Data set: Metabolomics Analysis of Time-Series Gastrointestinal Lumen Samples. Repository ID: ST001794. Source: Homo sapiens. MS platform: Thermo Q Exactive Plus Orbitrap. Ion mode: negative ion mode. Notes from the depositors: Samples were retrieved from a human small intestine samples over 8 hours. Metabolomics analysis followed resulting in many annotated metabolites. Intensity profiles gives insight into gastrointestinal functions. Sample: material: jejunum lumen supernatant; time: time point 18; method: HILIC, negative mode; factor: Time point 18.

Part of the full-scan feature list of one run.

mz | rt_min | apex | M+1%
133.0297 | 5.70 | 8.6e4 | -
192.9967 | 5.70 | 8.1e4 | -
65.0129 | 5.71 | 1.7e5 | -
115.0133 | 5.71 | 1.3e5 | -
146.9814 | 5.71 | 1.1e5 | -
313.1314 | 5.71 | 8.2e4 | 16
158.0192 | 5.72 | 1.5e5 | -
111.0296 | 5.72 | 7.6e4 | -
171.9454 | 5.73 | 2.0e5 | -
115.9191 | 5.73 | 1.7e5 | -
114.0228 | 5.73 | 1.3e5 | -
65.0129 | 5.74 | 1.8e5 | -
115.0192 | 5.74 | 4.8e5 | -
87.0072 | 5.74 | 1.1e5 | -
389.0978 | 5.74 | 1.2e5 | 18
160.8404 | 5.75 | 4.0e5 | -
140.9844 | 5.75 | 9.5e4 | -
129.0177 | 5.76 | 1.5e5 | -
116.9269 | 5.76 | 3.8e5 | -
157.0103 | 5.76 | 1.9e5 | -
115.9191 | 5.76 | 1.8e5 | -
201.0252 | 5.76 | 1.8e5 | -
146.9814 | 5.76 | 1.3e5 | -
478.3158 | 5.76 | 4.7e5 | 30
512.2670 | 5.76 | 2.1e5 | 30
286.6210 | 5.76 | 2.0e5 | 32
229.9512 | 5.76 | 1.5e5 | -
201.0368 | 5.76 | 1.3e5 | -
464.2760 | 5.76 | 9.8e4 | 23
160.9339 | 5.76 | 7.2e4 | -
115.0192 | 5.78 | 4.5e5 | -
61.9868 | 5.78 | 3.2e5 | -
114.0228 | 5.78 | 1.1e5 | -
313.1313 | 5.78 | 1.1e5 | 21
140.9844 | 5.78 | 1.0e5 | -
464.3000 | 5.79 | 2.2e5 | 26
97.0027 | 5.80 | 5.3e5 | -
435.1983 | 5.80 | 1.1e5 | 22
116.9269 | 5.80 | 4.8e5 | -
620.3029 | 5.80 | 2.8e5 | 33
281.6189 | 5.80 | 2.8e5 | 38
165.0177 | 5.80 | 1.0e5 | -
482.2920 | 5.80 | 9.0e4 | 30
160.8404 | 5.81 | 5.3e5 | -
162.8375 | 5.81 | 5.1e5 | -
584.2317 | 5.81 | 4.7e5 | 33
359.6429 | 5.81 | 1.1e5 | 24
600.2059 | 5.81 | 8.2e4 | 27
311.1676 | 5.81 | 7.5e4 | -
193.0120 | 5.81 | 4.9e5 | -
158.0325 | 5.81 | 2.0e5 | 6
195.0090 | 5.81 | 1.7e5 | -
214.9941 | 5.81 | 1.6e5 | 4
140.0085 | 5.81 | 1.5e5 | -
337.0616 | 5.81 | 1.5e5 | -
269.0495 | 5.81 | 9.3e4 | -
96.9585 | 5.81 | 7.3e4 | -
65.0129 | 5.82 | 1.9e5 | -
85.0027 | 5.82 | 7.8e4 | -
225.0229 | 5.82 | 2.9e5 | 5
116.9269 | 5.83 | 4.8e5 | -
252.0867 | 5.83 | 2.3e5 | -
84.0075 | 5.83 | 1.3e5 | -
478.2926 | 5.83 | 8.9e4 | 22
473.2753 | 5.83 | 2.8e5 | 27
466.2927 | 5.83 | 7.7e4 | 28
92.9264 | 5.84 | 1.2e5 | -
94.9235 | 5.84 | 7.3e4 | -
133.0490 | 5.85 | 1.2e5 | -
140.9844 | 5.85 | 9.2e4 | -
328.1609 | 5.85 | 3.3e5 | 33
112.9840 | 5.86 | 4.4e5 | -
509.3104 | 5.86 | 9.1e4 | 33
140.9844 | 5.86 | 1.0e5 | -
514.2827 | 5.87 | 3.5e5 | 31
115.0192 | 5.87 | 3.4e5 | -
201.0369 | 5.89 | 1.5e5 | -
162.8375 | 5.89 | 4.7e5 | -
116.9269 | 5.89 | 4.1e5 | -
167.8352 | 5.89 | 1.1e5 | -
572.3247 | 5.89 | 2.2e5 | 34
146.9814 | 5.89 | 2.0e5 | -
94.9235 | 5.90 | 9.2e4 | -
542.3141 | 5.90 | 1.6e5 | 36
275.1029 | 5.90 | 8.6e4 | 16
266.6055 | 5.91 | 7.9e4 | 32
116.9269 | 5.92 | 3.8e5 | -
92.9264 | 5.92 | 1.4e5 | -
146.9370 | 5.92 | 8.7e4 | -
378.2153 | 5.92 | 2.1e5 | 17
157.0103 | 5.92 | 2.6e5 | 5
342.2386 | 5.93 | 5.6e5 | 18
190.9270 | 5.93 | 9.6e4 | -
308.6341 | 5.93 | 7.2e4 | 27
87.0072 | 5.94 | 1.1e5 | -
112.9840 | 5.94 | 5.5e5 | -
61.9868 | 5.94 | 4.1e5 | -
102.9552 | 5.94 | 9.7e4 | -
279.0883 | 5.95 | 8.5e4 | -
140.0085 | 5.95 | 3.8e5 | -
163.0597 | 5.95 | 2.0e5 | -
84.0075 | 5.95 | 1.8e5 | -
355.1662 | 5.96 | 3.3e5 | 49
140.9845 | 5.96 | 1.1e5 | -
261.0778 | 5.96 | 8.8e4 | -
97.0027 | 5.97 | 2.1e5 | -
90.0261 | 5.97 | 1.9e5 | -
265.9924 | 5.97 | 7.2e4 | -
100.9320 | 5.98 | 3.5e5 | -
112.9840 | 5.98 | 4.7e5 | -
97.0027 | 5.99 | 2.8e5 | -
457.0807 | 5.99 | 9.7e4 | -
186.0273 | 5.99 | 8.5e4 | -
296.0237 | 5.99 | 7.4e4 | -
160.8404 | 5.99 | 5.3e5 | -
99.0183 | 5.99 | 9.9e4 | -
336.1583 | 5.99 | 8.3e4 | 47
229.0333 | 5.99 | 7.2e4 | -
140.0085 | 6.00 | 6.3e5 | -
285.9950 | 6.00 | 1.7e5 | -
479.0624 | 6.00 | 1.5e5 | 15
340.0498 | 6.00 | 7.4e4 | -
61.9868 | 6.00 | 2.8e5 | -
250.0183 | 6.00 | 2.1e5 | -
325.9348 | 6.00 | 1.0e5 | -
140.9844 | 6.00 | 9.9e4 | -
327.9324 | 6.00 | 7.9e4 | -
97.0027 | 6.01 | 3.0e5 | -
114.0292 | 6.01 | 1.6e5 | -
475.2677 | 6.01 | 8.1e4 | 32
100.9320 | 6.01 | 3.3e5 | -
439.2910 | 6.01 | 3.1e5 | 26
183.0145 | 6.01 | 8.6e4 | -
355.1661 | 6.03 | 8.5e4 | 38
97.0029 | 6.03 | 2.6e5 | -
165.0402 | 6.04 | 7.3e4 | -
160.8404 | 6.04 | 6.1e5 | -
548.2283 | 6.04 | 1.2e5 | 34
100.9320 | 6.04 | 3.3e5 | -
262.6194 | 6.05 | 1.1e5 | 36
112.9840 | 6.05 | 4.7e5 | -
116.9269 | 6.05 | 4.4e5 | -
61.9868 | 6.05 | 2.9e5 | -
65.0129 | 6.06 | 2.0e5 | -
114.0292 | 6.06 | 1.3e5 | -
140.0085 | 6.07 | 5.0e5 | -
191.0547 | 6.07 | 1.4e5 | -
491.2273 | 6.07 | 7.2e4 | 43
162.8375 | 6.08 | 6.3e5 | -
94.9791 | 6.08 | 1.9e5 | -
328.1608 | 6.08 | 1.4e5 | 31
87.0072 | 6.08 | 1.0e5 | -
510.2513 | 6.08 | 8.3e4 | 34
473.1437 | 6.09 | 2.7e5 | 25
338.1477 | 6.09 | 1.5e5 | 18
140.9844 | 6.09 | 1.2e5 | -
94.9791 | 6.10 | 2.5e5 | -
363.0796 | 6.10 | 2.2e5 | 13
410.0800 | 6.10 | 9.3e4 | -
216.0281 | 6.11 | 8.2e4 | -
465.2478 | 6.11 | 7.4e4 | -
586.3441 | 6.12 | 8.7e4 | 29
116.9269 | 6.12 | 4.5e5 | -
140.0085 | 6.13 | 3.8e5 | -
210.9302 | 6.13 | 1.0e5 | -
269.0869 | 6.13 | 7.1e4 | -
61.9868 | 6.13 | 3.3e5 | -
140.9844 | 6.13 | 1.2e5 | -
179.0546 | 6.13 | 8.8e4 | -
165.0210 | 6.13 | 7.2e4 | -
112.9840 | 6.14 | 5.3e5 | 3
116.9269 | 6.14 | 4.2e5 | -
208.9333 | 6.14 | 2.6e5 | -
164.8346 | 6.14 | 2.2e5 | -
217.0285 | 6.14 | 9.6e4 | -
172.9564 | 6.14 | 7.8e4 | -
133.0490 | 6.15 | 1.3e5 | -
443.1543 | 6.16 | 1.1e5 | 18
316.1654 | 6.17 | 4.0e5 | 19
100.9320 | 6.17 | 3.2e5 | -
215.0315 | 6.17 | 2.6e5 | -
65.0129 | 6.17 | 1.7e5 | -
528.2623 | 6.18 | 2.8e5 | 27
140.9844 | 6.19 | 1.2e5 | -
480.2950 | 6.19 | 1.1e5 | 29
142.0242 | 6.20 | 5.3e5 | -
87.0071 | 6.20 | 9.6e4 | -
61.9868 | 6.20 | 3.1e5 | -
90.0261 | 6.20 | 1.5e5 | -
116.9269 | 6.21 | 4.1e5 | -
340.2228 | 6.21 | 3.8e5 | 18
279.1470 | 6.21 | 1.2e5 | -
376.1995 | 6.22 | 1.0e5 | 14
522.2584 | 6.22 | 8.5e4 | 25
263.1391 | 6.22 | 4.3e5 | 14
263.0794 | 6.22 | 2.1e5 | 10
328.1608 | 6.22 | 1.5e5 | 40
116.0745 | 6.22 | 1.1e5 | -
532.2883 | 6.22 | 1.7e5 | 28
187.9404 | 6.23 | 3.1e5 | -
433.2445 | 6.23 | 1.3e5 | 32
527.2949 | 6.23 | 1.2e5 | -
232.9303 | 6.23 | 1.1e5 | -
692.4106 | 6.23 | 1.2e5 | 44
605.2274 | 6.23 | 8.2e4 | -
443.2863 | 6.24 | 1.1e5 | -
191.0183 | 6.24 | 9.5e4 | -
465.2718 | 6.24 | 3.6e5 | -
116.5763 | 6.25 | 1.3e5 | -
500.2769 | 6.26 | 2.1e5 | -
116.3282 | 6.26 | 4.0e5 | -
465.1273 | 6.26 | 2.2e5 | -
564.2259 | 6.26 | 1.6e5 | -
461.5543 | 6.27 | 2.1e5 | -
467.0715 | 6.27 | 2.1e5 | -
287.6106 | 6.28 | 1.4e5 | -
122.0845 | 6.28 | 1.8e5 | -
128.8213 | 6.29 | 4.9e5 | -
128.8243 | 6.29 | 2.3e5 | -
129.0721 | 6.29 | 1.0e5 | -
511.0811 | 6.29 | 1.3e5 | -
517.5130 | 6.29 | 1.2e5 | -
446.2890 | 6.29 | 9.9e4 | -
496.2719 | 6.29 | 1.3e5 | -
582.2705 | 6.31 | 1.0e5 | -
134.8930 | 6.31 | 7.9e4 | -
132.8662 | 6.31 | 4.9e5 | -
65.0129 | 6.32 | 2.1e5 | -
589.1651 | 6.32 | 1.3e5 | 31
169.8324 | 6.32 | 2.7e5 | -
167.8351 | 6.32 | 2.3e5 | -
197.8065 | 6.32 | 3.5e5 | -
255.8211 | 6.32 | 3.5e5 | -
257.8181 | 6.32 | 3.3e5 | -
164.8346 | 6.32 | 2.6e5 | -
195.8094 | 6.32 | 2.5e5 | -
199.8036 | 6.32 | 1.6e5 | -
171.8300 | 6.32 | 1.2e5 | -
259.8151 | 6.32 | 1.1e5 | -
140.9844 | 6.33 | 8.2e4 | -
132.8662 | 6.34 | 6.2e5 | -
100.9320 | 6.34 | 3.0e5 | -
288.6186 | 6.34 | 8.6e4 | 27
112.9840 | 6.34 | 3.3e5 | -
532.2876 | 6.34 | 1.8e5 | -
500.2769 | 6.34 | 1.6e5 | 33
527.2956 | 6.34 | 9.0e4 | 40
564.2252 | 6.34 | 7.2e4 | 34
61.9868 | 6.35 | 1.4e5 | -
277.1546 | 6.35 | 5.7e5 | 17
512.2669 | 6.35 | 5.2e5 | 28
116.9269 | 6.35 | 2.1e5 | -
112.9840 | 6.36 | 3.2e5 | -
263.6272 | 6.37 | 4.8e5 | 31
409.1845 | 6.37 | 3.3e5 | 19
316.1656 | 6.37 | 1.5e5 | 17
184.0792 | 6.37 | 2.6e5 | 7
667.3444 | 6.37 | 1.6e5 | 33
462.2847 | 6.38 | 4.1e5 | 29
550.2439 | 6.38 | 9.6e4 | -
431.2286 | 6.38 | 8.7e4 | -
356.1739 | 6.39 | 9.3e4 | 50
425.2755 | 6.39 | 1.0e5 | 29
312.0939 | 6.40 | 1.1e5 | 14
140.9844 | 6.40 | 1.1e5 | -
65.0129 | 6.40 | 1.4e5 | -
112.9840 | 6.40 | 4.3e5 | -
90.0261 | 6.41 | 1.1e5 | -
115.0192 | 6.41 | 1.2e5 | -
129.0177 | 6.41 | 7.2e4 | -
287.6106 | 6.41 | 5.1e5 | 32
522.2585 | 6.41 | 8.4e4 | 34
392.2179 | 6.42 | 1.8e5 | 24
140.9844 | 6.42 | 1.0e5 | -
102.9552 | 6.42 | 7.3e4 | -
116.9269 | 6.43 | 4.5e5 | -
87.0071 | 6.43 | 9.2e4 | -
84.0075 | 6.43 | 8.5e4 | -
136.8615 | 6.43 | 2.0e5 | -
500.2664 | 6.44 | 3.3e5 | 28
222.0429 | 6.44 | 1.3e5 | 10
171.9454 | 6.44 | 1.2e5 | -
140.0085 | 6.44 | 8.1e4 | -
146.9370 | 6.44 | 7.5e4 | -
448.3055 | 6.44 | 1.9e5 | 29
129.0177 | 6.44 | 7.9e4 | -
157.0352 | 6.45 | 2.1e5 | -
261.1269 | 6.46 | 2.0e5 | -
140.9845 | 6.46 | 1.2e5 | -
116.9269 | 6.46 | 4.8e5 | -
269.0537 | 6.47 | 1.1e5 | -
90.0261 | 6.47 | 1.0e5 | -
167.8352 | 6.47 | 8.9e4 | -
134.8636 | 6.47 | 5.4e5 | -
578.2448 | 6.47 | 4.4e5 | 28
65.0129 | 6.47 | 1.4e5 | -
498.2880 | 6.47 | 1.1e5 | -
600.2269 | 6.47 | 9.8e4 | 33
133.0490 | 6.47 | 9.7e4 | -
87.0072 | 6.47 | 8.2e4 | -
289.6161 | 6.47 | 7.2e4 | 32
462.2848 | 6.48 | 2.0e5 | 26
129.0177 | 6.48 | 8.9e4 | -
384.1683 | 6.48 | 8.4e4 | 20
348.1916 | 6.49 | 8.7e4 | 19
530.2776 | 6.49 | 1.5e5 | 28
621.3060 | 6.49 | 1.0e5 | 32
92.9264 | 6.49 | 9.4e4 | -
752.4337 | 6.50 | 4.2e5 | 46
102.9552 | 6.50 | 1.0e5 | -
65.0129 | 6.50 | 1.2e5 | -
311.0697 | 6.50 | 2.2e5 | -
90.0261 | 6.50 | 9.9e4 | -
116.9269 | 6.51 | 5.1e5 | -
87.0072 | 6.51 | 8.8e4 | -
182.0266 | 6.51 | 8.5e4 | 11
356.1740 | 6.51 | 1.0e5 | 40
522.2821 | 6.51 | 8.0e4 | 27
112.9840 | 6.51 | 5.8e5 | -
140.9844 | 6.52 | 1.1e5 | -
102.9552 | 6.52 | 1.3e5 | -
326.2074 | 6.52 | 1.2e5 | 15
84.0075 | 6.52 | 8.1e4 | -
61.9868 | 6.54 | 3.7e5 | -
92.9264 | 6.54 | 1.4e5 | -
500.3077 | 6.54 | 3.9e5 | 27
190.9271 | 6.54 | 8.7e4 | -
334.1221 | 6.56 | 1.7e5 | 19
116.9269 | 6.56 | 5.7e5 | -
115.9191 | 6.56 | 2.0e5 | -
87.0072 | 6.56 | 9.3e4 | -
187.9404 | 6.56 | 4.5e5 | -
437.2755 | 6.56 | 1.8e5 | 27
191.0547 | 6.56 | 1.6e5 | -
232.9307 | 6.56 | 1.4e5 | 21
191.0183 | 6.56 | 1.2e5 | -
165.0177 | 6.56 | 1.2e5 | -
129.0177 | 6.56 | 1.1e5 | -
553.3004 | 6.56 | 8.2e4 | 29
229.9361 | 6.56 | 8.0e4 | -
140.9844 | 6.57 | 1.3e5 | -
116.9269 | 6.58 | 5.7e5 | -
522.2819 | 6.58 | 2.5e5 | 24
363.0797 | 6.58 | 9.0e4 | 14
302.1500 | 6.58 | 1.7e5 | 18
65.0129 | 6.58 | 1.5e5 | -
140.9844 | 6.58 | 1.1e5 | -
90.0261 | 6.58 | 1.0e5 | -
100.9320 | 6.59 | 3.2e5 | -
94.9235 | 6.59 | 1.2e5 | -
133.0490 | 6.59 | 7.7e4 | -
579.3497 | 6.60 | 4.0e5 | 31
112.9840 | 6.61 | 6.4e5 | -
116.9269 | 6.61 | 5.4e5 | -
102.9552 | 6.61 | 1.6e5 | -
146.9815 | 6.61 | 1.3e5 | -
116.9269 | 6.62 | 5.5e5 | -
129.0177 | 6.62 | 1.1e5 | -
496.2668 | 6.62 | 1.1e5 | 24
94.9790 | 6.62 | 8.2e4 | -
140.0085 | 6.62 | 2.8e5 | -
75.0072 | 6.62 | 8.2e4 | -
142.0242 | 6.63 | 5.5e5 | -
61.9868 | 6.64 | 3.1e5 | -
611.3785 | 6.64 | 8.6e4 | 40
97.0027 | 6.65 | 2.6e5 | -
87.0072 | 6.65 | 7.9e4 | -
140.0086 | 6.65 | 5.2e5 | 4
229.0333 | 6.65 | 2.1e5 | -
291.0321 | 6.65 | 1.3e5 | -
345.9720 | 6.65 | 1.1e5 | 12
114.0292 | 6.65 | 8.0e4 | -
61.9868 | 6.65 | 2.8e5 | -
285.9951 | 6.65 | 1.3e5 | 5
296.0237 | 6.65 | 1.0e5 | -
116.9269 | 6.66 | 5.4e5 | -
97.0027 | 6.66 | 2.6e5 | 3
100.9320 | 6.68 | 3.3e5 | -
129.0177 | 6.69 | 1.1e5 | -
314.2075 | 6.71 | 1.4e5 | 16
166.0165 | 6.71 | 9.8e4 | -
334.1762 | 6.71 | 7.7e4 | 22
116.9269 | 6.71 | 5.5e5 | -
387.0709 | 6.71 | 7.3e4 | 23
139.0245 | 6.71 | 2.2e5 | -
157.0102 | 6.72 | 1.3e5 | -
75.0072 | 6.72 | 7.8e4 | -
363.1638 | 6.73 | 1.2e5 | 41
90.0261 | 6.73 | 7.8e4 | -
250.0184 | 6.73 | 7.6e4 | -
92.9264 | 6.73 | 1.9e5 | -
129.0177 | 6.73 | 1.1e5 | -
239.9895 | 6.73 | 9.9e4 | -
232.9235 | 6.73 | 8.5e4 | -
94.9235 | 6.74 | 1.5e5 | -
209.9329 | 6.74 | 7.5e4 | -
139.0245 | 6.74 | 2.5e5 | 6
116.9269 | 6.75 | 5.8e5 | -
172.9564 | 6.75 | 1.8e5 | -
300.1918 | 6.76 | 2.9e5 | 12
